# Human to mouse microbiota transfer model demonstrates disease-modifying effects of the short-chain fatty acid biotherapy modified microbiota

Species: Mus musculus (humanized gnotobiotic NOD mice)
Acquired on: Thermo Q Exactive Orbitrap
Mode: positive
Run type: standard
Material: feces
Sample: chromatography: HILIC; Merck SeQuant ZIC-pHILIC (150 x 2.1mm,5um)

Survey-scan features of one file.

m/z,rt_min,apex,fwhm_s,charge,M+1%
129.055,4.54,1.9e5,17,-,-
537.218,4.54,1.1e5,12,-,-
175.097,4.56,4.3e5,21,-,-
250.051,4.56,3.3e5,22,-,-
340.227,4.56,1.5e5,5,-,-
158.090,4.56,1.2e5,8,-,-
314.180,4.56,1.1e5,21,-,-
401.248,4.57,1.6e5,65,-,-
543.229,4.57,1.2e5,16,-,-
218.176,4.57,1.0e5,8,-,-
213.178,4.57,9.5e4,21,-,-
689.211,4.57,8.9e4,10,-,-
605.229,4.59,3.4e5,20,-,-
439.198,4.61,2.8e5,27,-,-
597.340,4.61,2.0e5,9,1,47
299.176,4.61,1.4e5,22,-,-
252.158,4.61,1.3e5,8,-,-
209.069,4.61,1.2e5,18,-,-
213.112,4.62,1.8e5,37,-,-
349.199,4.62,1.3e5,13,-,-
295.072,4.62,9.9e4,7,-,-
447.203,4.62,9.1e4,15,-,-
165.113,4.64,4.4e5,32,-,-
137.096,4.64,1.9e5,51,-,-
231.160,4.64,9.0e4,11,-,-
475.326,4.65,2.4e5,48,-,-
301.083,4.65,1.6e5,15,-,-
627.211,4.65,9.1e4,13,-,-
243.081,4.65,8.8e4,9,-,-
190.144,4.67,3.2e5,28,-,-
253.143,4.67,1.1e5,20,-,-
440.200,4.67,9.5e4,16,-,-
209.118,4.67,9.5e4,8,-,-
340.327,4.68,2.3e5,8,-,-
212.129,4.68,1.9e5,10,-,-
122.097,4.68,1.4e5,25,-,-
433.187,4.72,3.0e5,29,-,-
349.265,4.72,1.4e5,11,-,-
453.410,4.72,1.2e5,16,-,-
130.123,4.72,9.0e4,12,-,-
340.226,4.73,1.4e5,8,-,-
267.086,4.75,5.3e5,28,-,-
316.190,4.76,1.2e5,23,-,-
302.208,4.76,1.1e5,11,-,-
402.883,4.76,9.4e4,11,-,-
106.972,4.76,8.9e4,16,-,-
453.278,4.78,1.3e5,23,-,-
293.175,4.78,1.1e5,21,-,-
301.205,4.81,5.8e5,21,-,-
219.063,4.81,4.6e5,28,-,-
526.883,4.81,1.0e5,18,-,-
180.066,4.83,4.5e5,42,-,-
182.139,4.83,2.2e5,26,-,-
230.082,4.83,1.0e5,14,-,-
136.105,4.83,1.0e5,9,-,-
300.216,4.84,1.9e5,21,-,-
334.223,4.84,1.6e5,10,-,-
700.626,4.84,9.3e4,15,-,-
380.901,4.86,1.2e5,20,-,-
212.033,4.86,1.0e5,25,-,-
317.196,4.86,9.9e4,14,-,-
212.936,4.86,8.7e4,14,-,-
296.052,4.86,8.7e4,20,-,-
222.098,4.88,4.2e5,10,-,-
158.118,4.88,3.0e5,38,-,-
183.085,4.88,2.2e5,18,-,-
373.212,4.89,2.0e5,12,-,-
332.186,4.89,8.8e4,30,-,-
113.071,4.91,5.2e5,4,-,-
332.165,4.91,5.0e5,11,1,20
163.098,4.91,5.0e5,4,-,-
125.071,4.91,4.5e5,4,-,-
145.097,4.91,4.1e5,4,-,-
127.087,4.91,3.9e5,4,-,-
114.066,4.91,3.4e5,5,-,-
209.103,4.91,2.9e5,5,-,-
101.071,4.91,2.8e5,7,-,-
205.072,4.91,2.5e5,10,-,-
111.055,4.91,2.3e5,40,-,-
222.133,4.91,2.1e5,10,-,-
227.053,4.91,1.9e5,10,-,-
188.093,4.91,1.9e5,13,-,-
340.191,4.91,1.8e5,14,-,-
99.055,4.91,1.5e5,18,-,-
157.097,4.91,1.3e5,7,-,-
210.124,4.91,1.1e5,10,-,-
244.119,4.91,9.8e4,5,-,-
215.176,4.91,8.8e4,18,-,-
271.072,4.92,2.8e5,10,-,-
187.061,4.92,1.2e5,10,-,-
208.098,4.94,5.6e5,10,-,-
355.264,4.94,3.3e5,10,-,-
431.278,4.94,3.2e5,10,-,-
327.098,4.94,3.2e5,12,-,-
235.056,4.94,2.8e5,9,-,-
351.752,4.94,1.9e5,16,-,-
275.048,4.94,1.7e5,8,-,-
309.087,4.94,1.6e5,10,-,-
168.066,4.94,1.3e5,41,-,-
453.260,4.94,1.2e5,10,-,-
177.055,4.95,4.2e5,9,-,-
289.086,4.95,3.8e5,9,-,-
229.048,4.95,3.5e5,8,-,-
373.273,4.95,2.3e5,10,-,-
101.023,4.95,2.3e5,9,-,-
115.039,4.95,1.4e5,9,-,-
225.197,4.95,1.3e5,54,-,-
456.352,4.95,9.6e4,31,-,-
299.149,4.97,2.0e5,8,-,-
449.218,4.97,1.2e5,23,-,-
302.139,4.97,1.0e5,18,-,-
277.085,4.97,1.0e5,7,-,-
201.113,4.99,4.3e5,7,-,-
179.128,4.99,3.2e5,8,-,-
126.092,4.99,2.9e5,16,-,-
118.065,4.99,2.3e5,9,-,-
128.107,4.99,2.0e5,9,-,-
331.756,4.99,1.9e5,44,-,-
330.228,4.99,1.5e5,8,-,-
168.103,4.99,1.5e5,13,-,-
174.149,4.99,1.3e5,22,-,-
190.050,4.99,1.2e5,33,-,-
140.071,4.99,1.2e5,24,-,-
229.155,4.99,1.2e5,15,-,-
103.076,4.99,1.1e5,18,-,-
231.171,4.99,1.1e5,13,-,-
388.394,4.99,9.9e4,34,-,-
173.081,5.00,5.7e5,11,-,-
123.081,5.00,5.3e5,5,-,-
413.289,5.00,5.3e5,8,2,61
366.109,5.00,4.9e5,7,-,-
227.128,5.00,4.3e5,6,-,-
376.160,5.00,4.3e5,6,-,-
199.097,5.00,4.3e5,7,-,-
247.075,5.00,4.2e5,5,-,-
229.065,5.00,3.9e5,6,-,-
295.129,5.00,3.7e5,6,-,-
139.112,5.00,3.3e5,49,-,-
181.085,5.00,3.3e5,7,-,-
127.076,5.00,3.1e5,7,-,-
240.143,5.00,3.0e5,6,-,-
304.139,5.00,3.0e5,6,-,-
451.198,5.00,2.9e5,34,1,43
144.102,5.00,2.8e5,13,-,-
157.123,5.00,2.8e5,8,-,-
156.102,5.00,2.8e5,46,-,-
154.098,5.00,2.6e5,7,-,-
246.134,5.00,2.4e5,10,-,-
183.065,5.00,2.3e5,11,-,-
142.123,5.00,2.3e5,19,-,-
180.102,5.00,2.2e5,79,-,-
421.155,5.00,2.1e5,5,-,-
181.123,5.00,2.1e5,6,-,-
248.113,5.00,2.1e5,14,-,-
229.108,5.00,2.0e5,5,-,-
358.207,5.00,2.0e5,5,-,-
224.140,5.00,2.0e5,7,-,-
185.081,5.00,2.0e5,5,-,-
109.065,5.00,2.0e5,5,-,-
193.061,5.00,1.9e5,17,-,-
200.129,5.00,1.9e5,8,-,-
320.208,5.00,1.9e5,4,-,-
282.172,5.00,1.9e5,7,-,-
236.150,5.00,1.9e5,8,-,-
211.096,5.00,1.9e5,7,-,-
448.199,5.00,1.8e5,10,-,-
139.076,5.00,1.7e5,8,-,-
209.079,5.00,1.6e5,5,-,-
227.139,5.00,1.6e5,20,-,-
263.149,5.00,1.6e5,4,-,-
260.150,5.00,1.5e5,4,-,-
270.155,5.00,1.5e5,21,-,-
246.170,5.00,1.5e5,7,-,-
132.102,5.00,1.5e5,36,-,-
253.144,5.00,1.5e5,9,-,-
185.129,5.00,1.5e5,26,-,-
192.066,5.00,1.4e5,7,-,-
182.118,5.00,1.4e5,13,-,-
224.092,5.00,1.4e5,7,-,-
136.076,5.00,1.4e5,48,-,-
226.108,5.00,1.3e5,9,-,-
321.131,5.00,1.3e5,10,-,-
85.064,5.00,1.3e5,33,-,-
241.106,5.00,1.3e5,12,-,-
221.138,5.00,1.2e5,27,-,-
262.165,5.00,1.2e5,22,-,-
232.191,5.00,1.1e5,8,-,-
215.070,5.00,1.1e5,20,-,-
158.097,5.00,1.1e5,57,-,-
243.171,5.00,1.0e5,14,-,-
155.071,5.00,9.9e4,7,-,-
154.123,5.00,9.6e4,31,-,-
248.128,5.00,9.4e4,5,-,-
88.076,5.02,5.7e5,21,-,-
95.086,5.02,5.6e5,6,-,-
186.113,5.02,5.4e5,21,-,-
245.139,5.02,5.1e5,5,-,-
115.076,5.02,5.0e5,5,-,-
174.113,5.02,4.9e5,8,-,-
153.091,5.02,4.3e5,9,-,-
